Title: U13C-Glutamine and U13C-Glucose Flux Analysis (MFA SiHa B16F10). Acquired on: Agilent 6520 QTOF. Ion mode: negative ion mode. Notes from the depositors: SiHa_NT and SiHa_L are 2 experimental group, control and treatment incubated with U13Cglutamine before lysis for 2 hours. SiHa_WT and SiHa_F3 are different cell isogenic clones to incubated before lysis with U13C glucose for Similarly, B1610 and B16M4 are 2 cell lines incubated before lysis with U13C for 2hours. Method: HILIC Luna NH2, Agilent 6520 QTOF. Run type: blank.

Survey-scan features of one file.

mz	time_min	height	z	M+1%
258.921	19.41	6.2e3	-	-
370.868	19.41	5.8e3	-	-
336.898	19.44	2.6e4	-	-
458.831	19.44	2.1e3	-	-
286.918	19.46	3.2e3	-	-
312.909	19.46	1.9e3	-	-
175.048	19.47	1.4e4	1	14
456.832	19.47	7.3e3	-	-
352.864	19.47	6.2e3	-	-
338.902	19.47	5.1e3	1	23
293.897	19.47	3.4e3	-	-
294.895	19.47	2.8e3	-	-
154.952	19.49	3.7e4	-	-
248.978	19.49	2.1e3	-	-
136.942	19.51	9.3e3	1	12
263.010	19.51	8.3e3	-	-
195.914	19.51	6.8e3	-	-
207.075	19.51	5.0e3	-	-
232.934	19.56	2.0e4	-	-
292.902	19.56	1.6e4	-	-
294.899	19.56	3.3e3	-	-
248.982	19.56	2.6e3	-	-
458.839	19.56	2.4e3	-	-
413.870	19.56	2.1e3	-	-
416.277	19.56	1.8e3	1	38
136.947	19.57	9.1e3	-	-
397.874	19.57	9.0e3	-	-
156.955	19.57	3.5e3	-	-
116.970	19.57	3.2e3	-	-
195.040	19.57	2.3e3	-	-
534.810	19.59	9.6e3	-	-
414.883	19.59	7.1e3	-	-
306.087	19.59	6.4e3	1	17
176.908	19.59	6.3e3	-	-
412.833	19.59	5.4e3	-	-
293.901	19.59	3.6e3	-	-
449.296	19.59	3.0e3	-	-
337.909	19.61	6.8e3	-	-
398.872	19.61	6.5e3	1	26
174.966	19.61	5.8e3	-	-
207.080	19.61	5.3e3	-	-
440.882	19.61	3.5e3	-	-
273.892	19.61	3.4e3	-	-
457.833	19.61	2.9e3	-	-
436.976	19.61	2.7e3	-	-
119.030	19.61	2.2e3	-	-
577.826	19.61	2.0e3	-	-
455.837	19.61	2.0e3	-	-
173.968	19.62	6.2e3	-	-
338.906	19.62	5.9e3	1	20
155.957	19.62	4.2e3	-	-
233.934	19.62	3.6e3	-	-
353.865	19.62	2.2e3	-	-
477.843	19.62	1.8e3	1	51
195.917	19.64	5.9e3	-	-
433.303	19.64	3.3e3	-	-
192.922	19.64	2.2e3	-	-
517.854	19.64	2.1e3	-	-
352.868	19.66	6.1e3	-	-
116.939	19.66	4.2e3	-	-
257.934	19.66	2.0e3	-	-
371.878	19.66	1.9e3	-	-
172.968	19.67	5.8e4	-	-
396.873	19.67	2.9e4	-	-
474.844	19.67	2.3e4	-	-
175.053	19.67	1.4e4	-	-
234.932	19.67	3.6e3	-	-
519.857	19.67	1.9e3	-	-
370.876	19.71	6.5e3	-	-
490.803	19.72	2.0e3	-	-
116.929	19.74	3.8e3	-	-
447.275	19.76	1.9e3	-	-
372.868	19.76	1.8e3	-	-
306.077	19.81	6.6e3	-	-
350.861	19.81	3.7e3	-	-
176.898	19.89	5.6e3	-	-
286.912	19.91	3.2e3	-	-
248.972	19.91	2.1e3	-	-
208.934	19.99	2.9e3	-	-
999.921	20.01	1.9e3	-	-
195.033	20.06	2.0e3	-	-
195.906	20.11	6.0e3	-	-
195.031	20.12	2.3e3	-	-
416.269	20.12	2.0e3	-	-
413.859	20.21	2.6e3	-	-
186.974	20.24	1.8e3	-	-
192.910	20.29	2.4e3	-	-
214.914	20.31	1.9e3	-	-
449.290	20.34	2.8e3	-	-
116.961	20.37	3.7e3	-	-
273.883	20.42	3.0e3	-	-
447.275	20.51	1.8e3	-	-
433.295	20.59	3.6e3	-	-
318.887	20.77	3.0e3	-	-
413.857	20.82	2.9e3	-	-
176.045	20.86	2.3e3	-	-
196.905	20.89	4.2e3	-	-
413.861	20.99	3.1e3	-	-
214.914	21.01	2.5e3	-	-
259.921	21.07	2.2e3	-	-
312.900	21.11	2.5e3	-	-
436.970	21.34	2.8e3	-	-
560.806	21.34	1.8e3	-	-
196.905	21.42	3.2e3	-	-
350.863	21.56	3.0e3	-	-
286.911	21.56	2.1e3	-	-
174.059	21.59	1.8e3	-	-
176.924	21.66	2.0e3	-	-
413.862	21.67	3.3e3	-	-
116.963	21.96	3.4e3	-	-
176.899	21.97	3.6e3	-	-
637.782	22.01	2.0e3	-	-
176.896	22.07	3.9e3	-	-
581.813	22.14	2.0e3	-	-
595.796	22.14	1.8e3	-	-
413.862	22.16	3.8e3	-	-
354.856	22.34	2.3e3	-	-
312.898	22.36	2.8e3	-	-
196.906	22.46	3.2e3	-	-
176.926	22.56	2.1e3	-	-
371.868	22.62	2.4e3	-	-
350.861	22.69	2.3e3	-	-
312.899	22.71	2.8e3	-	-
138.936	22.76	1.9e3	-	-
339.897	22.77	2.4e3	-	-
413.859	22.82	3.2e3	-	-
760.767	22.82	3.0e3	-	-
350.864	22.89	2.2e3	-	-
358.881	22.89	1.8e3	-	-
293.891	22.92	5.3e3	-	-
350.860	22.99	2.2e3	-	-
354.856	22.99	2.1e3	-	-
413.857	23.09	2.9e3	-	-
683.789	23.16	2.0e3	-	-
639.783	23.19	2.6e3	-	-
259.921	23.22	2.8e3	-	-
681.793	23.24	2.4e3	-	-
595.804	23.32	1.9e3	-	-
273.886	23.36	2.0e3	-	-
658.791	23.41	2.0e3	-	-
294.889	23.42	5.4e3	-	-
638.783	23.42	4.6e3	-	-
682.790	23.42	3.7e3	-	-
339.897	23.49	2.6e3	-	-
306.077	23.51	3.9e3	-	-
596.816	23.54	3.2e3	-	-
254.905	23.56	1.8e3	-	-
502.837	23.61	2.5e3	-	-
579.816	23.62	5.9e3	-	-
560.807	23.66	2.7e3	-	-
518.849	23.67	1.4e4	-	-
578.816	23.67	1.2e4	-	-
499.842	23.69	3.6e3	-	-
176.896	23.69	2.7e3	-	-
761.767	23.74	1.8e3	-	-
439.876	23.76	5.4e3	-	-
656.793	23.76	5.1e3	-	-
350.861	23.82	2.3e3	-	-
176.924	23.82	1.8e3	-	-
259.921	23.84	3.4e3	-	-
622.823	23.86	3.0e3	-	-
517.852	23.87	6.4e3	-	-
759.769	23.91	1.9e3	-	-
176.925	23.92	1.9e3	-	-
318.888	23.96	5.0e3	-	-
658.791	23.96	2.1e3	-	-
413.862	24.01	3.7e3	-	-
501.839	24.01	3.3e3	-	-
621.824	24.01	2.0e3	-	-
473.846	24.07	1.0e4	-	-
640.782	24.07	2.0e3	-	-
176.926	24.12	1.9e3	-	-
500.839	24.14	7.6e3	-	-
577.819	24.14	6.3e3	-	-
519.849	24.16	6.0e3	-	-
520.848	24.17	4.2e3	-	-
196.906	24.19	3.2e3	1	19
700.798	24.19	2.7e3	-	-
380.905	24.22	3.9e3	-	-
477.840	24.22	3.4e3	-	-
138.936	24.31	2.0e3	-	-
258.921	24.32	1.5e4	-	-
657.793	24.32	2.6e3	-	-
413.863	24.37	4.0e3	-	-
214.915	24.37	2.8e3	-	-
176.896	24.39	2.5e3	-	-
441.872	24.41	3.7e3	-	-
655.794	24.41	2.6e3	-	-
259.920	24.42	2.8e3	-	-
260.919	24.42	2.3e3	-	-
176.927	24.42	1.9e3	-	-
476.840	24.46	1.2e4	-	-
379.908	24.46	1.8e3	-	-
580.814	24.49	4.4e3	-	-
257.925	24.49	4.1e3	-	-
416.873	24.49	3.7e3	-	-
195.911	24.49	2.3e3	-	-
397.865	24.51	1.7e4	-	-
595.799	24.51	2.1e3	-	-
440.872	24.56	1.1e4	-	-
413.863	24.64	3.5e3	-	-
350.862	24.64	1.9e3	-	-
395.869	24.66	1.3e4	-	-
275.881	24.66	1.8e3	-	-
137.937	24.71	2.5e3	-	-
455.835	24.76	3.9e3	-	-
442.870	24.77	2.8e3	-	-
116.962	24.89	2.9e3	-	-
259.924	24.89	2.2e3	-	-
413.859	24.92	3.7e3	-	-
734.769	25.01	2.3e3	-	-
176.894	25.01	2.0e3	-	-
595.791	25.06	1.9e3	-	-
536.807	25.14	5.6e3	-	-
214.915	25.16	3.0e3	-	-
195.909	25.16	2.5e3	-	-
312.899	25.19	3.6e3	-	-
176.927	25.24	1.8e3	-	-
253.021	25.27	1.8e3	-	-
458.830	25.31	4.4e3	-	-
456.832	25.41	1.4e4	-	-
637.786	25.46	2.2e3	-	-
254.906	25.54	2.2e3	-	-
275.881	25.56	1.8e3	-	-
259.921	25.59	3.1e3	-	-
176.896	25.61	2.1e3	-	-
612.786	25.66	3.0e3	-	-
339.897	25.66	2.7e3	-	-
537.807	25.66	2.0e3	-	-
413.862	25.69	3.9e3	-	-
186.974	25.71	3.0e3	-	-
285.048	25.72	1.9e3	-	-
138.938	25.82	1.9e3	-	-
595.793	25.91	2.1e3	-	-
552.818	25.99	5.5e3	-	-
176.924	26.02	2.0e3	-	-
533.812	26.04	4.2e3	-	-
457.832	26.06	5.4e3	-	-
195.906	26.07	2.2e3	-	-
254.908	26.09	2.1e3	-	-
630.794	26.09	1.8e3	-	-
475.842	26.11	1.6e4	-	-
311.900	26.12	2.7e3	-	-
594.776	26.19	4.2e3	-	-
534.809	26.21	1.6e4	1	44
260.919	26.21	2.2e3	-	-
436.970	26.22	2.2e3	-	-
432.833	26.22	1.9e3	-	-
553.819	26.26	2.5e3	-	-
254.906	26.27	2.1e3	-	-
413.859	26.29	4.1e3	-	-
474.842	26.31	4.1e4	-	-
595.802	26.31	1.9e3	-	-
398.863	26.32	1.3e4	-	-
596.814	26.37	2.9e3	1	60
980.017	26.39	6.9e5	1	22
1040.039	26.39	1.3e5	1	25
805.985	26.39	1.0e5	1	15
966.001	26.39	1.0e5	1	29
119.036	26.39	9.4e4	1	8
955.972	26.39	9.4e4	1	19
982.996	26.39	2.3e4	-	-
1001.919	26.39	1.9e4	-	-
999.920	26.39	1.8e4	-	-
705.991	26.39	1.2e4	-	-
996.012	26.39	6.4e3	-	-
691.975	26.39	5.8e3	-	-
880.022	26.39	5.5e3	-	-
1030.009	26.39	4.5e3	-	-
255.233	26.39	2.9e3	-	-
141.016	26.39	1.9e3	-	-
595.792	26.42	2.4e3	-	-
412.825	26.44	9.6e3	-	-
195.912	26.46	2.0e3	-	-
176.927	26.52	1.9e3	-	-
554.817	26.54	2.2e3	-	-
260.920	26.54	2.2e3	-	-
1040.040	26.56	1.4e5	1	27
999.921	26.56	1.9e4	-	-
996.009	26.56	6.5e3	1	24
214.915	26.56	2.9e3	-	-
138.936	26.56	2.0e3	-	-
980.018	26.57	6.9e5	1	22
955.972	26.57	1.7e5	1	18
966.001	26.57	1.1e5	1	29
805.985	26.57	1.0e5	1	16
119.036	26.57	1.0e5	1	7
982.996	26.57	2.6e4	-	-
1001.919	26.57	1.9e4	1	19
705.992	26.57	1.2e4	-	-
691.975	26.57	7.1e3	-	-
880.023	26.57	5.8e3	1	26
1030.011	26.57	5.2e3	-	-
1033.987	26.57	3.7e3	-	-
255.233	26.57	3.7e3	-	-
283.263	26.57	2.4e3	-	-
399.863	26.61	3.4e3	-	-
196.906	26.61	2.8e3	-	-
173.958	26.62	1.4e4	-	-
174.956	26.64	1.2e4	-	-
137.937	26.64	2.6e3	-	-
396.865	26.66	5.4e4	-	-
136.937	26.66	2.0e4	-	-
338.897	26.66	1.3e4	-	-
415.874	26.66	4.7e3	-	-
335.902	26.69	1.9e4	-	-
336.899	26.71	7.5e4	1	25
274.881	26.71	8.4e3	-	-
275.880	26.71	1.8e3	-	-
414.874	26.74	1.4e4	-	-
172.958	26.76	1.2e5	-	-
176.896	26.76	2.7e3	-	-
194.911	26.77	1.3e4	-	-
156.946	26.77	7.3e3	-	-
553.819	26.77	2.3e3	-	-
254.906	26.77	2.1e3	-	-
234.922	26.79	5.5e3	1	15
275.883	26.79	1.8e3	-	-
430.835	26.81	6.1e3	1	38
233.925	26.82	6.5e3	-	-
196.905	26.82	3.5e3	-	-
154.948	26.86	8.1e4	-	-
370.869	26.86	1.4e4	1	27
352.858	26.86	1.3e4	1	25
292.892	26.87	4.4e4	-	-
232.925	26.87	3.8e4	-	-
310.902	26.87	1.7e4	1	24
155.947	26.87	9.2e3	-	-
293.891	26.87	9.0e3	-	-
490.802	26.87	3.9e3	1	47
294.890	26.89	6.9e3	-	-
980.018	26.92	1.1e6	1	21
996.010	26.92	1.1e4	-	-
880.023	26.92	9.1e3	-	-
1030.014	26.92	8.1e3	-	-
607.382	26.92	2.1e3	-	-
1040.041	26.94	4.2e5	1	25
955.973	26.94	3.8e5	1	19
805.986	26.94	2.3e5	1	16
966.002	26.94	2.2e5	1	30
119.036	26.94	2.0e5	1	7
999.922	26.94	6.3e4	-	-
1001.920	26.94	6.1e4	-	-
982.995	26.94	5.9e4	-	-
705.991	26.94	2.5e4	-	-
691.976	26.94	1.2e4	-	-
255.232	26.94	3.8e3	-	-
312.987	27.01	2.5e3	1	33
268.156	27.01	1.9e3	-	-
194.935	27.04	3.6e3	-	-
432.263	27.06	2.3e3	-	-
416.269	27.11	3.4e3	-	-
293.177	27.12	2.7e3	-	-
473.288	27.12	2.1e3	-	-
194.911	27.14	6.0e3	-	-
459.312	27.14	2.6e3	-	-
447.275	27.17	3.0e3	-	-
253.022	27.17	2.6e3	-	-
235.182	27.19	1.2e4	-	-
315.255	27.19	2.3e3	-	-
199.171	27.19	1.9e3	-	-
236.177	27.21	3.7e3	-	-
607.380	27.21	2.4e3	-	-
699.387	27.21	2.1e3	1	64
390.253	27.21	2.0e3	-	-
192.070	27.21	1.9e3	-	-
330.995	27.21	1.9e3	-	-
433.294	27.22	4.7e3	-	-
449.290	27.22	3.6e3	1	42
459.306	27.24	2.7e3	-	-
643.364	27.24	2.0e3	-	-
211.080	27.26	4.3e4	1	18
461.291	27.26	2.4e3	-	-
271.101	27.27	4.7e4	1	20
93.036	27.27	2.2e4	-	-
289.058	27.27	1.8e4	1	21
59.016	27.29	2.8e4	1	3
325.031	27.31	2.0e3	-	-
273.102	27.32	3.2e3	-	-
174.059	27.32	2.7e3	-	-
475.303	27.32	2.7e3	-	-
94.039	27.32	1.8e3	-	-
275.107	27.34	1.9e3	-	-
227.202	27.36	6.4e3	-	-
517.092	27.37	2.8e3	-	-
265.149	27.39	9.5e4	1	15
439.113	27.39	6.9e3	1	26
241.218	27.41	3.8e3	1	21
287.097	27.42	3.3e3	-	-
255.233	27.44	3.6e3	1	23
279.163	27.46	2.0e3	-	-
285.099	27.47	3.0e4	1	25
194.910	27.47	6.4e3	-	-
345.117	27.49	7.6e3	1	30
434.295	27.49	1.8e3	-	-
459.311	27.61	1.9e3	-	-
519.109	27.64	4.6e3	1	41
194.910	27.66	5.5e3	-	-
283.265	27.66	4.0e3	1	20
467.163	27.72	4.3e3	-	-
